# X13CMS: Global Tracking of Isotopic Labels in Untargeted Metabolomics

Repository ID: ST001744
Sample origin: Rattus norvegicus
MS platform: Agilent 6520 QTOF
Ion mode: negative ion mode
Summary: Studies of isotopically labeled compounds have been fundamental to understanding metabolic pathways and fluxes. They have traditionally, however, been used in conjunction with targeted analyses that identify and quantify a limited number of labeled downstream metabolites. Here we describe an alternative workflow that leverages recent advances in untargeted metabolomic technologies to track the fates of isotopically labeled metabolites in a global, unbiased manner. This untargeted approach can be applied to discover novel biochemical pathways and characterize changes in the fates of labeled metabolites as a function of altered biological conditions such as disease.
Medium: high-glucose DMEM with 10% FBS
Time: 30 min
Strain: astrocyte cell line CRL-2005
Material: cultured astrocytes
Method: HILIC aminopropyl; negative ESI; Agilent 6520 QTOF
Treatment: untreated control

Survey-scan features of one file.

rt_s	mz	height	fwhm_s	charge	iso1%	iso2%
1181	482.935	5.2e3	80	-	-	-
1182	424.981	8.6e3	79	-	-	-
1182	898.678	3.9e3	20	-	-	-
1182	757.624	3.0e3	18	-	-	-
1182	132.007	2.7e3	8	-	-	-
1182	776.764	2.2e3	9	-	-	-
1183	792.423	3.8e3	35	-	-	-
1183	756.662	2.4e3	8	-	-	-
1183	516.834	2.3e3	17	-	-	-
1184	484.941	4.9e3	70	-	-	-
1184	785.631	2.3e3	11	-	-	-
1184	650.978	2.2e3	35	-	-	-
1185	285.095	2.9e3	28	-	-	-
1185	756.652	2.6e3	9	-	-	-
1185	702.570	2.4e3	18	-	-	-
1186	900.532	4.2e3	14	-	-	-
1186	849.468	2.3e3	32	-	-	-
1186	695.748	2.2e3	8	-	-	-
1186	811.701	2.2e3	31	-	-	-
1186	1109.367	2.2e3	17	-	-	-
1187	460.896	4.3e3	72	-	-	-
1187	879.468	2.8e3	41	-	-	-
1187	1018.510	2.7e3	8	-	-	-
1188	903.523	3.2e3	22	-	-	-
1188	287.019	6.4e3	81	-	-	-
1188	674.651	3.9e3	11	-	-	-
1188	392.071	2.4e3	26	-	-	-
1188	851.460	2.3e3	18	-	-	-
1188	731.616	2.3e3	22	-	-	-
1188	899.635	2.1e3	12	-	-	-
1189	960.522	2.6e3	25	-	-	-
1189	520.851	2.6e3	43	-	-	-
1189	626.915	2.4e3	55	-	-	-
1189	987.556	2.4e3	43	-	-	-
1189	752.749	2.2e3	7	-	-	-
1189	578.808	2.1e3	38	-	-	-
1190	727.642	2.8e3	21	-	-	-
1190	929.589	2.6e3	44	-	-	-
1190	819.496	2.4e3	21	-	-	-
1190	1130.508	2.2e3	43	-	-	-
1191	900.545	4.3e3	6	-	-	-
1191	989.529	2.7e3	38	-	-	-
1191	813.673	2.5e3	22	-	-	-
1191	958.592	2.3e3	17	-	-	-
1192	402.939	6.3e3	67	-	-	-
1192	674.664	4.1e3	8	-	-	-
1192	718.811	2.9e3	12	-	-	-
1192	784.762	2.7e3	11	-	-	-
1192	901.584	2.7e3	37	-	-	-
1192	694.734	2.7e3	30	-	-	-
1192	814.655	2.6e3	40	-	-	-
1192	930.559	2.5e3	8	-	-	-
1192	167.045	2.4e3	69	-	-	-
1192	959.562	2.3e3	13	-	-	-
1192	667.760	2.2e3	25	-	-	-
1192	931.540	2.2e3	7	-	-	-
1193	426.984	5.7e3	81	-	-	-
1193	753.734	2.9e3	26	-	-	-
1193	593.025	2.8e3	60	-	-	-
1193	1017.515	2.6e3	28	-	-	-
1193	756.663	2.3e3	7	-	-	-
1193	806.819	2.3e3	16	-	-	-
1193	1070.563	2.3e3	42	-	-	-
1193	617.075	2.2e3	49	-	-	-
1194	400.933	7.0e3	76	-	-	-
1194	810.736	2.9e3	28	-	-	-
1194	314.114	2.8e3	72	-	-	-
1194	628.939	2.7e3	32	-	-	-
1194	834.809	2.6e3	11	-	-	-
1194	1072.557	2.6e3	54	-	-	-
1195	570.983	2.6e3	55	-	-	-
1195	749.806	2.6e3	8	-	-	-
1195	1076.460	2.2e3	15	-	-	-
1195	865.780	2.2e3	15	-	-	-
1195	225.005	2.1e3	31	-	-	-
1196	431.024	8.1e3	34	-	-	-
1196	511.026	3.7e3	38	-	-	-
1196	490.979	3.4e3	35	-	-	-
1196	757.628	3.3e3	12	-	-	-
1196	535.072	3.3e3	63	-	-	-
1196	663.857	3.2e3	32	-	-	-
1196	725.723	3.2e3	23	-	-	-
1196	714.991	3.1e3	24	-	-	-
1196	568.976	2.9e3	48	-	-	-
1196	285.095	2.8e3	8	-	-	-
1196	988.537	2.5e3	36	-	-	-
1196	655.031	2.5e3	26	-	-	-
1196	1074.532	2.4e3	42	-	-	-
1196	841.676	2.4e3	14	-	-	-
1196	868.697	2.4e3	16	-	-	-
1196	886.869	2.2e3	16	-	-	-
1196	597.075	2.1e3	17	-	-	-
1197	342.978	1.1e4	82	-	-	-
1197	602.898	7.5e3	37	-	-	-
1197	548.938	7.0e3	30	-	-	-
1197	836.737	6.9e3	38	1	38	-
1197	1014.599	5.7e3	41	-	-	-
1197	724.788	5.1e3	18	-	-	-
1197	395.113	5.1e3	42	-	-	-
1197	890.861	4.9e3	27	-	-	-
1197	477.115	3.5e3	62	-	-	-
1197	781.759	3.4e3	29	-	-	-
1197	839.724	3.2e3	43	-	-	-
1197	695.758	2.9e3	15	-	-	-
1197	892.810	2.8e3	23	-	-	-
1197	657.029	2.6e3	24	-	-	-
1197	864.789	2.5e3	26	-	-	-
1197	785.647	2.5e3	15	-	-	-
1197	1188.475	2.3e3	47	-	-	-
1197	1046.493	2.3e3	27	-	-	-
1197	1010.765	2.3e3	22	-	-	-
1197	227.197	2.2e3	21	-	-	-
1197	559.118	2.2e3	41	-	-	-
1198	344.982	7.2e3	68	-	-	-
1198	896.689	6.2e3	41	1	40	-
1198	660.856	5.2e3	28	1	36	-
1198	772.949	4.7e3	25	-	-	-
1198	1006.780	4.5e3	29	-	-	-
1198	751.786	3.6e3	40	-	-	-
1198	718.818	3.6e3	19	-	-	-
1198	774.934	3.2e3	17	-	-	-
1198	903.533	3.0e3	6	-	-	-
1198	809.749	2.9e3	36	-	-	-
1198	835.816	2.8e3	18	-	-	-
1198	667.767	2.6e3	28	-	-	-
1198	261.982	2.6e3	8	-	-	-
1198	192.065	2.5e3	55	-	-	-
1198	718.893	2.4e3	15	-	-	-
1198	893.778	2.4e3	21	-	-	-
1198	808.765	2.3e3	15	-	-	-
1198	726.795	2.3e3	8	-	-	-
1199	780.770	9.2e3	34	-	-	-
1199	720.815	8.8e3	33	1	46	99
1199	606.895	8.3e3	34	-	-	-
1199	664.853	8.1e3	35	-	-	-
1199	948.820	5.6e3	28	1	39	68
1199	830.906	5.1e3	27	1	41	82
1199	453.071	5.0e3	54	-	-	-
1199	946.823	4.5e3	27	-	-	-
1199	1004.784	3.7e3	33	-	-	-
1199	1010.618	3.0e3	49	-	-	-
1199	828.904	2.9e3	22	-	-	-
1199	513.026	2.8e3	40	-	-	-
1199	636.777	2.5e3	35	-	-	-
1199	1066.730	2.5e3	29	-	-	-
1199	777.843	2.4e3	12	-	-	-
1199	862.801	2.3e3	8	-	-	-
1199	775.863	2.2e3	18	-	-	-
1199	1130.519	2.1e3	8	-	-	-
1200	544.942	1.0e4	32	-	-	-
1200	380.890	7.8e3	54	-	-	-
1200	1012.607	5.4e3	41	-	-	-
1200	750.794	3.4e3	29	-	-	-
1200	784.756	3.3e3	17	-	-	-
1200	776.820	2.9e3	16	-	-	-
1200	748.863	2.5e3	8	-	-	-
1200	691.834	2.5e3	27	-	-	-
1200	712.987	2.5e3	21	-	-	-
1200	931.556	2.4e3	10	-	-	-
1200	638.780	2.4e3	30	-	-	-
1200	747.878	2.4e3	22	-	-	-
1201	486.984	1.0e4	37	-	-	-
1201	488.982	9.1e3	33	-	-	-
1201	778.775	8.1e3	36	1	50	-
1201	888.864	5.1e3	25	1	41	-
1201	1008.770	3.6e3	29	-	-	-
1201	101.071	3.4e3	80	-	-	-
1201	608.893	3.4e3	53	-	-	-
1201	813.666	3.2e3	21	-	-	-
1201	1064.737	3.1e3	31	-	-	-
1201	723.791	2.8e3	40	-	-	-
1201	843.627	2.8e3	37	-	-	-
1201	959.557	2.7e3	25	-	-	-
1201	770.945	2.6e3	24	-	-	-
1201	804.834	2.6e3	19	-	-	-
1201	805.839	2.6e3	23	-	-	-
1201	263.978	2.4e3	31	-	-	-
1201	922.751	2.2e3	14	-	-	-
1201	928.591	2.2e3	25	-	-	-
1201	952.717	2.2e3	13	-	-	-
1202	662.856	9.9e3	32	-	-	-
1202	178.049	8.1e3	86	-	-	-
1202	840.722	7.0e3	40	-	-	-
1202	147.065	7.0e3	45	-	-	-
1202	782.759	6.2e3	36	-	-	-
1202	666.848	4.1e3	41	-	-	-
1202	842.680	4.0e3	33	-	-	-
1202	781.765	3.4e3	28	-	-	-
1202	812.671	2.9e3	19	-	-	-
1202	746.873	2.5e3	13	-	-	-
1202	806.827	2.5e3	25	-	-	-
1202	1017.529	2.4e3	31	-	-	-
1202	947.825	2.2e3	19	-	-	-
1203	1016.585	4.6e3	25	-	-	-
1203	724.776	4.3e3	7	-	-	-
1203	674.657	4.3e3	5	-	-	-
1203	291.129	4.2e3	42	-	-	-
1203	954.649	3.7e3	43	-	-	-
1203	458.889	3.7e3	30	-	-	-
1203	754.703	3.6e3	45	-	-	-
1203	692.832	2.9e3	32	-	-	-
1203	693.824	2.6e3	23	-	-	-
1203	878.514	2.6e3	7	-	-	-
1203	694.738	2.6e3	18	-	-	-
1203	550.934	2.2e3	27	-	-	-
1203	811.716	2.2e3	8	-	-	-
1203	322.931	9.1e3	47	-	-	-
1203	898.677	5.8e3	31	-	-	-
1203	264.972	5.0e3	51	-	-	-
1203	755.702	3.3e3	22	-	-	-
1203	958.602	2.9e3	16	-	-	-
1203	932.522	2.8e3	38	-	-	-
1203	837.737	2.8e3	37	-	-	-
1203	871.627	2.7e3	38	-	-	-
1204	838.729	9.0e3	40	-	-	-
1204	128.036	9.0e3	60	-	-	-
1204	440.844	4.3e3	53	-	-	-
1204	956.638	3.9e3	39	-	-	-
1204	900.670	3.6e3	12	-	-	-
1204	666.686	3.6e3	66	-	-	-
1204	723.801	3.3e3	10	-	-	-
1204	696.737	3.1e3	49	-	-	-
1204	666.762	3.0e3	31	-	-	-
1204	98.967	2.9e3	134	-	-	-
1204	749.801	2.6e3	7	-	-	-
1204	899.643	2.2e3	12	-	-	-
1205	668.685	9.2e3	57	-	-	-
1205	845.564	3.3e3	38	-	-	-
1205	1018.527	2.9e3	37	-	-	-
1205	992.458	2.3e3	42	-	-	-
1205	695.748	2.2e3	11	-	-	-
1206	498.801	6.3e3	61	-	-	-
1206	903.520	3.9e3	25	-	-	-
1206	1013.607	2.2e3	26	-	-	-
1207	550.767	6.3e3	62	-	-	-
1207	757.621	3.8e3	23	-	-	-
1207	784.667	3.5e3	7	-	-	-
1207	703.584	3.3e3	22	-	-	-
1207	930.565	2.9e3	46	-	-	-
1207	961.495	2.8e3	46	-	-	-
1207	960.522	2.8e3	9	-	-	-
1207	873.575	2.6e3	20	-	-	-
1207	727.713	2.5e3	17	-	-	-
1207	216.036	2.4e3	113	-	-	-
1207	1190.461	2.4e3	31	-	-	-
1207	1048.483	2.2e3	11	-	-	-
1207	1139.346	2.2e3	37	-	-	-
1208	182.040	5.3e3	51	-	-	-
1208	1020.447	3.7e3	39	-	-	-
1208	701.647	3.6e3	22	-	-	-
1208	558.754	3.0e3	83	-	-	-
1209	556.759	8.2e3	62	-	-	-
1209	759.615	3.8e3	58	1	74	-
1209	932.504	2.9e3	21	-	-	-
1209	843.619	2.9e3	10	-	-	-
1209	872.593	2.6e3	17	-	-	-
1209	959.550	2.5e3	6	-	-	-
1209	907.490	2.5e3	29	-	-	-
1209	1110.357	2.3e3	13	-	-	-
1210	672.672	8.9e3	64	-	-	-
1210	786.597	8.8e3	63	-	-	-
1210	846.549	6.2e3	60	-	-	-
1210	784.600	4.6e3	8	1	67	-
1210	608.724	4.3e3	64	-	-	-
1210	698.663	3.4e3	20	-	-	-
1210	965.454	2.7e3	35	-	-	-
1210	1076.420	2.5e3	5	-	-	-
1210	248.042	2.5e3	44	-	-	-
1210	285.096	2.4e3	29	-	-	-
1210	1019.473	2.1e3	8	-	-	-
1211	610.724	1.0e4	62	-	-	-
1211	614.718	7.5e3	65	-	-	-
1211	758.619	4.8e3	53	-	-	-
1211	729.636	4.7e3	58	-	-	-
1211	934.489	3.7e3	56	-	-	-
1211	847.531	3.7e3	10	-	-	-
1211	845.552	3.7e3	16	-	-	-
1211	933.490	3.6e3	21	-	-	-
1211	616.714	3.5e3	65	-	-	-
1211	702.645	2.5e3	17	-	-	-
1212	492.809	9.7e3	60	-	-	-
1212	726.644	7.2e3	28	1	45	-
1212	700.656	4.4e3	39	-	-	-
1212	874.543	3.4e3	50	-	-	-
1212	671.675	2.8e3	22	-	-	-
1212	756.650	2.7e3	10	-	-	-
1212	991.470	2.4e3	8	-	-	-
1212	783.673	2.4e3	7	-	-	-
1212	936.461	2.3e3	12	-	-	-
1212	817.555	2.2e3	11	-	-	-
1212	1108.362	2.2e3	19	-	-	-
1213	699.659	5.2e3	53	-	-	-
1213	962.472	5.0e3	68	1	69	-
1213	1140.333	4.5e3	72	1	43	-
1213	876.524	3.7e3	43	-	-	-
1213	736.464	2.6e3	8	-	-	-
1214	730.633	1.1e4	63	-	-	-
1214	732.624	5.9e3	40	-	-	-
1214	844.559	5.6e3	24	-	-	-
1214	787.595	4.9e3	56	-	-	-
1214	880.504	4.5e3	9	-	-	-
1214	876.499	3.1e3	13	-	-	-
1214	935.480	2.8e3	52	-	-	-
1214	992.445	2.4e3	21	-	-	-
1214	818.559	2.3e3	8	-	-	-
1215	788.590	9.0e3	54	-	-	-
1215	908.498	7.2e3	49	-	-	-
1215	900.525	5.9e3	38	-	-	-
1215	884.522	3.9e3	68	-	-	-
1215	875.524	3.7e3	70	-	-	-
1215	1428.135	2.3e3	39	-	-	-
1215	319.238	2.2e3	31	-	-	-
1216	1020.428	4.9e3	26	1	48	91
1216	819.488	4.6e3	53	-	-	-
1216	964.461	4.5e3	60	-	-	-
1216	643.622	4.0e3	52	-	-	-
1216	851.462	3.6e3	29	-	-	-
1216	965.427	2.5e3	7	-	-	-
1217	1138.341	5.0e3	78	-	-	-
1217	784.600	4.5e3	8	-	-	-
1217	701.627	3.5e3	8	-	-	-
1217	960.473	3.3e3	25	-	-	-
1217	1018.429	3.2e3	30	1	47	-
1217	966.427	3.1e3	8	-	-	-
1217	698.667	3.1e3	13	-	-	-
1217	1432.131	2.5e3	39	-	-	-
1217	671.657	2.5e3	11	-	-	-
1218	1080.381	5.1e3	68	-	-	-
1218	882.522	4.7e3	31	-	-	-
1218	350.802	2.8e3	99	-	-	-
1218	886.518	2.3e3	20	-	-	-
1218	938.413	2.3e3	11	-	-	-
1218	675.584	4.9e3	38	-	-	-
1218	1136.351	4.5e3	64	-	-	-
1218	1082.371	3.9e3	41	-	-	-
1218	701.617	3.2e3	9	-	-	-
1218	647.608	3.0e3	16	-	-	-
1218	1084.352	2.6e3	12	-	-	-
1218	677.575	2.4e3	11	-	-	-
1219	674.586	5.7e3	17	-	-	-
1219	791.496	5.6e3	10	-	-	-
1219	732.601	5.4e3	6	-	-	-
1219	790.578	5.3e3	30	-	-	-
1219	703.572	4.9e3	58	-	-	-
1219	1078.391	4.6e3	71	1	44	-
1219	849.467	4.3e3	49	-	-	-
1219	789.582	3.5e3	9	-	-	-
1219	852.445	2.7e3	11	-	-	-
1219	938.401	2.4e3	40	-	-	-
1220	645.609	5.0e3	55	-	-	-
1220	702.572	5.0e3	45	-	-	-
1220	705.547	3.6e3	28	-	-	-
1220	877.469	3.6e3	27	-	-	-
1220	1142.330	3.2e3	52	-	-	-
1220	1430.131	2.4e3	41	-	-	-
1220	724.645	2.3e3	23	-	-	-
1221	850.465	4.5e3	12	-	-	-
1221	1024.389	3.5e3	11	-	-	-
1221	907.445	3.4e3	12	-	-	-
1221	910.437	3.2e3	7	-	-	-
1221	881.439	3.1e3	11	-	-	-
1221	734.618	2.9e3	24	-	-	-
1221	967.380	2.8e3	12	-	-	-
1221	937.410	2.6e3	26	-	-	-
1221	939.400	2.3e3	37	-	-	-
1222	292.844	7.6e3	153	-	-	-
1222	908.472	5.4e3	8	-	-	-
1222	732.539	5.1e3	47	-	-	-
1222	704.564	4.5e3	37	-	-	-
1222	676.578	4.5e3	34	-	-	-
1222	822.469	3.8e3	28	-	-	-
1222	909.420	3.6e3	19	-	-	-
1222	966.394	3.2e3	11	-	-	-
1222	1134.352	2.6e3	15	-	-	-
1223	673.592	5.2e3	53	-	-	-
1223	848.501	4.2e3	9	-	-	-
1223	294.841	4.0e3	154	-	-	-
1223	735.536	3.2e3	26	-	-	-
1223	878.519	3.0e3	8	-	-	-
1224	790.465	6.0e3	7	-	-	-
1224	174.087	4.9e3	41	-	-	-
1224	879.449	4.3e3	60	-	-	-
1224	1076.386	2.5e3	19	-	-	-
1225	1084.329	2.4e3	7	-	-	-
1225	1434.128	2.3e3	29	-	-	-
1226	232.888	5.6e3	176	-	-	-
1226	820.481	4.6e3	54	-	-	-
1226	821.479	4.6e3	36	-	-	-
1226	845.533	2.5e3	8	-	-	-
1226	1111.296	2.4e3	46	-	-	-
1227	644.611	4.8e3	50	-	-	-
1227	823.452	3.5e3	12	-	-	-
1227	818.486	3.2e3	55	-	-	-
1227	784.579	3.0e3	6	-	-	-
1227	490.760	2.2e3	34	-	-	-
1227	210.064	2.2e3	31	-	-	-
1228	731.552	3.9e3	36	-	-	-
1228	878.460	3.5e3	29	-	-	-
1228	1112.283	2.7e3	48	1	101	92
1229	734.511	4.7e3	9	-	-	-
